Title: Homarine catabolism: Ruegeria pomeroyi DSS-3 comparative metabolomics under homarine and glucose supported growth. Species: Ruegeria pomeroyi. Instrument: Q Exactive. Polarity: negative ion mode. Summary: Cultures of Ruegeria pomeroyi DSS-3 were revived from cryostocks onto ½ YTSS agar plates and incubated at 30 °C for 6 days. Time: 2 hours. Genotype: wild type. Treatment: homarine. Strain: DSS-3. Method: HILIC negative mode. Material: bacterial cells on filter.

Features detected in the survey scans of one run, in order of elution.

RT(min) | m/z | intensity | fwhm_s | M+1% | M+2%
2.20 | 203.0558 | 1.4e5 | 6 | - | -
2.20 | 134.0713 | 1.1e5 | 31 | - | -
2.20 | 146.0350 | 5.5e4 | 39 | - | -
2.20 | 158.0715 | 3.6e4 | 9 | - | -
2.22 | 136.0695 | 2.5e5 | 5 | - | -
2.22 | 109.0095 | 1.9e5 | 5 | - | -
2.22 | 108.0191 | 1.2e5 | 10 | - | -
2.22 | 159.1018 | 1.1e5 | 4 | - | -
2.22 | 69.0082 | 8.9e4 | 17 | - | -
2.22 | 198.0778 | 8.8e4 | 17 | - | -
2.22 | 113.0345 | 7.7e4 | 18 | - | -
2.22 | 164.0457 | 6.1e4 | 15 | - | -
2.22 | 199.0609 | 5.9e4 | 9 | - | -
2.22 | 145.0861 | 5.5e4 | 7 | - | -
2.22 | 71.0126 | 5.0e4 | 34 | - | -
2.22 | 84.0443 | 4.9e4 | 7 | - | -
2.22 | 131.0704 | 4.9e4 | 5 | - | -
2.22 | 61.0259 | 4.8e4 | 57 | - | -
2.22 | 227.0562 | 4.3e4 | 13 | - | -
2.22 | 72.9919 | 3.9e4 | 15 | - | -
2.22 | 115.0501 | 3.5e4 | 15 | - | -
2.23 | 137.0758 | 2.9e5 | 5 | - | -
2.23 | 215.0995 | 2.9e5 | 4 | - | -
2.23 | 173.0450 | 2.5e5 | 5 | - | -
2.23 | 154.0501 | 2.3e5 | 3 | - | -
2.23 | 265.1292 | 2.2e5 | 4 | - | -
2.23 | 245.0665 | 2.0e5 | 4 | - | -
2.23 | 214.0815 | 1.5e5 | 12 | - | -
2.23 | 143.0339 | 1.4e5 | 3 | - | -
2.23 | 129.0546 | 1.3e5 | 5 | - | -
2.23 | 312.1705 | 9.0e4 | 4 | - | -
2.23 | 143.0704 | 7.3e4 | 17 | - | -
2.23 | 201.0767 | 6.5e4 | 18 | - | -
2.23 | 187.0972 | 5.8e4 | 4 | - | -
2.25 | 68.0130 | 3.8e5 | 14 | - | -
2.25 | 163.0617 | 3.7e5 | 4 | - | -
2.25 | 133.0509 | 3.5e5 | 6 | - | -
2.25 | 148.0506 | 3.2e5 | 9 | - | -
2.25 | 66.0085 | 3.2e5 | 7 | - | -
2.25 | 136.0506 | 3.0e5 | 8 | - | -
2.25 | 122.0348 | 2.9e5 | 5 | - | -
2.25 | 135.0665 | 2.5e5 | 4 | - | -
2.25 | 159.0668 | 2.3e5 | 9 | - | -
2.25 | 171.0666 | 2.3e5 | 7 | - | -
2.25 | 188.0922 | 2.2e5 | 4 | - | -
2.25 | 157.0510 | 2.2e5 | 9 | - | -
2.25 | 147.0666 | 2.0e5 | 7 | - | -
2.25 | 138.0662 | 1.8e5 | 7 | - | -
2.25 | 186.0778 | 1.8e5 | 10 | - | -
2.25 | 97.0395 | 1.6e5 | 8 | - | -
2.25 | 177.0774 | 1.5e5 | 5 | - | -
2.25 | 108.0555 | 1.5e5 | 7 | - | -
2.25 | 146.0714 | 1.5e5 | 7 | - | -
2.25 | 149.0459 | 1.4e5 | 6 | - | -
2.25 | 189.0772 | 1.4e5 | 6 | - | -
2.25 | 117.0545 | 1.3e5 | 4 | - | -
2.25 | 179.0566 | 1.3e5 | 5 | - | -
2.25 | 144.0557 | 1.3e5 | 8 | - | -
2.25 | 172.0619 | 1.1e5 | 8 | - | -
2.25 | 84.0190 | 8.5e4 | 24 | - | -
2.25 | 135.0553 | 8.4e4 | 13 | - | -
2.25 | 162.0777 | 8.3e4 | 20 | - | -
2.25 | 161.0458 | 8.2e4 | 7 | - | -
2.25 | 160.0508 | 8.0e4 | 8 | - | -
2.25 | 161.0823 | 8.0e4 | 9 | - | -
2.25 | 152.0457 | 7.8e4 | 26 | - | -
2.25 | 94.0398 | 7.5e4 | 11 | - | -
2.25 | 123.0665 | 7.2e4 | 18 | - | -
2.25 | 94.0286 | 6.9e4 | 6 | - | -
2.25 | 104.0242 | 6.6e4 | 17 | - | -
2.25 | 174.0776 | 6.2e4 | 28 | - | -
2.25 | 191.0932 | 6.1e4 | 7 | - | -
2.25 | 138.0299 | 6.0e4 | 13 | - | -
2.25 | 228.0886 | 5.9e4 | 7 | - | -
2.25 | 183.0667 | 5.6e4 | 23 | - | -
2.25 | 140.0455 | 5.5e4 | 7 | - | -
2.25 | 123.0189 | 5.1e4 | 43 | - | -
2.25 | 92.0323 | 4.5e4 | 13 | - | -
2.25 | 226.9419 | 4.1e4 | 24 | - | -
2.25 | 112.0504 | 4.1e4 | 12 | - | -
2.26 | 145.0510 | 4.2e5 | 7 | 9 | -
2.26 | 134.0349 | 3.6e5 | 7 | - | -
2.26 | 118.0399 | 2.9e5 | 5 | - | -
2.26 | 130.0400 | 2.6e5 | 10 | - | -
2.26 | 124.0505 | 2.4e5 | 7 | - | -
2.26 | 150.0663 | 2.3e5 | 14 | - | -
2.26 | 175.0617 | 2.2e5 | 3 | - | -
2.26 | 131.0353 | 2.2e5 | 10 | - | -
2.26 | 95.0239 | 1.9e5 | 8 | - | -
2.26 | 162.0664 | 1.3e5 | 8 | - | -
2.26 | 121.0396 | 1.2e5 | 7 | - | -
2.26 | 200.0937 | 1.1e5 | 8 | - | -
2.26 | 61.0359 | 1.1e5 | 12 | - | -
2.26 | 119.0239 | 1.1e5 | 8 | - | -
2.26 | 160.0619 | 1.0e5 | 8 | - | -
2.26 | 90.0086 | 8.8e4 | 12 | - | -
2.26 | 190.0727 | 7.5e4 | 11 | - | -
2.26 | 133.0397 | 7.4e4 | 7 | - | -
2.26 | 126.0298 | 5.0e4 | 81 | - | -
2.26 | 115.0025 | 4.7e4 | 23 | - | -
2.26 | 203.0929 | 4.3e4 | 8 | - | -
2.26 | 227.1044 | 4.1e4 | 7 | - | -
2.26 | 188.0572 | 4.1e4 | 9 | - | -
2.28 | 87.0439 | 3.8e5 | 9 | - | -
2.28 | 215.0557 | 1.1e5 | 9 | - | -
2.28 | 140.0093 | 7.4e4 | 26 | - | -
2.28 | 126.9039 | 3.8e4 | 5 | - | -
2.31 | 61.0168 | 1.2e5 | 12 | - | -
2.31 | 170.9960 | 6.0e4 | 69 | - | -
2.31 | 61.0263 | 5.6e4 | 35 | - | -
2.31 | 164.0344 | 5.0e4 | 11 | - | -
2.33 | 85.0282 | 2.1e5 | 18 | - | -
2.34 | 206.0464 | 6.3e4 | 25 | - | -
2.34 | 152.9853 | 6.2e4 | 15 | - | -
2.34 | 129.0295 | 4.2e4 | 16 | - | -
2.34 | 161.0824 | 4.1e4 | 13 | - | -
2.34 | 158.0715 | 3.9e4 | 5 | - | -
2.36 | 184.0621 | 4.3e4 | 13 | - | -
2.39 | 210.0781 | 5.6e4 | 13 | - | -
2.39 | 115.0500 | 4.5e4 | 9 | - | -
2.39 | 225.0889 | 4.2e4 | 12 | - | -
2.39 | 84.0442 | 3.7e4 | 7 | - | -
2.41 | 202.0728 | 5.6e4 | 10 | - | -
2.41 | 133.0590 | 5.2e4 | 32 | - | -
2.41 | 156.0558 | 3.9e4 | 8 | - | -
2.41 | 108.0385 | 3.5e4 | 12 | - | -
2.42 | 61.0028 | 7.2e4 | 8 | - | -
2.42 | 108.9951 | 6.8e4 | 32 | - | -
2.42 | 250.1449 | 4.3e4 | 36 | - | -
2.44 | 66.0085 | 1.3e5 | 13 | - | -
2.44 | 138.0298 | 3.5e4 | 11 | - | -
2.45 | 114.9340 | 4.7e4 | 34 | - | -
2.47 | 80.0105 | 5.7e4 | 31 | - | -
2.47 | 76.0109 | 4.1e4 | 23 | - | -
2.47 | 127.0026 | 3.9e4 | 25 | - | -
2.47 | 72.9918 | 3.5e4 | 11 | - | -
2.49 | 65.9973 | 2.2e5 | 8 | - | -
2.49 | 122.0348 | 1.0e5 | 11 | - | -
2.49 | 150.0299 | 4.3e4 | 15 | - | -
2.50 | 96.9589 | 3.4e5 | 24 | - | -
2.50 | 185.0824 | 4.9e4 | 11 | - | -
2.50 | 216.0886 | 3.9e4 | 7 | - | -
2.54 | 194.9053 | 2.8e5 | 121 | - | -
2.54 | 164.0345 | 4.5e4 | 11 | - | -
2.55 | 152.0344 | 4.6e4 | 16 | - | -
2.55 | 206.1626 | 4.4e4 | 15 | - | -
2.57 | 272.8833 | 5.6e4 | 24 | - | -
2.57 | 156.9432 | 4.2e4 | 38 | - | -
2.58 | 79.9561 | 3.5e4 | 6 | - | -
2.60 | 226.9373 | 4.8e4 | 14 | - | -
2.61 | 152.0456 | 4.4e4 | 9 | - | -
2.63 | 258.9212 | 4.7e4 | 22 | - | -
2.65 | 140.0455 | 4.3e4 | 4 | - | -
2.68 | 114.9350 | 3.4e4 | 19 | - | -
2.69 | 115.0057 | 4.7e4 | 58 | - | -
2.69 | 336.8987 | 4.3e4 | 48 | - | -
2.71 | 129.0546 | 5.0e4 | 13 | - | -
2.74 | 100.0028 | 3.9e4 | 4 | - | -
2.76 | 71.0126 | 3.9e4 | 22 | - | -
2.79 | 61.0164 | 1.6e5 | 9 | - | -
2.79 | 184.0621 | 5.4e4 | 21 | - | -
2.80 | 248.0799 | 4.0e4 | 32 | - | -
2.80 | 61.0269 | 4.0e4 | 9 | - | -
2.82 | 61.0261 | 3.9e4 | 5 | - | -
2.83 | 136.0506 | 3.4e5 | 9 | - | -
2.83 | 110.0348 | 2.8e5 | 19 | - | -
2.83 | 133.0509 | 2.7e5 | 28 | - | -
2.83 | 66.0085 | 2.6e5 | 6 | - | -
2.83 | 122.0348 | 2.5e5 | 8 | - | -
2.83 | 147.0667 | 2.2e5 | 8 | - | -
2.83 | 111.0552 | 2.1e5 | 9 | - | -
2.83 | 159.0667 | 2.1e5 | 13 | - | -
2.83 | 138.0662 | 2.0e5 | 9 | - | -
2.83 | 173.0824 | 1.9e5 | 4 | - | -
2.83 | 186.0778 | 1.8e5 | 8 | - | -
2.83 | 97.0395 | 1.8e5 | 9 | - | -
2.83 | 96.0555 | 1.3e5 | 9 | - | -
2.83 | 177.0774 | 1.3e5 | 4 | - | -
2.83 | 69.0082 | 1.3e5 | 15 | - | -
2.83 | 84.0191 | 1.0e5 | 8 | - | -
2.83 | 187.0618 | 9.2e4 | 14 | - | -
2.83 | 165.0773 | 8.1e4 | 10 | - | -
2.83 | 152.0457 | 7.9e4 | 12 | - | -
2.83 | 116.0342 | 6.3e4 | 32 | - | -
2.83 | 174.0777 | 5.6e4 | 8 | - | -
2.83 | 140.0455 | 5.2e4 | 10 | - | -
2.83 | 139.0502 | 5.0e4 | 9 | - | -
2.83 | 119.0239 | 4.5e4 | 24 | - | -
2.83 | 210.0782 | 4.1e4 | 7 | - | -
2.83 | 150.0299 | 3.9e4 | 16 | - | -
2.85 | 164.0457 | 4.2e4 | 44 | - | -
2.85 | 78.9176 | 4.0e4 | 9 | - | -
2.85 | 103.0388 | 3.9e4 | 5 | - | -
2.85 | 115.0025 | 3.8e4 | 30 | - | -
2.87 | 125.0345 | 1.4e5 | 34 | - | -
2.87 | 201.0774 | 4.2e4 | 10 | - | -
2.88 | 146.0238 | 5.7e4 | 11 | - | -
2.91 | 61.0271 | 4.8e4 | 10 | - | -
2.91 | 61.0365 | 4.5e4 | 5 | - | -
2.91 | 61.0048 | 4.1e4 | 12 | - | -
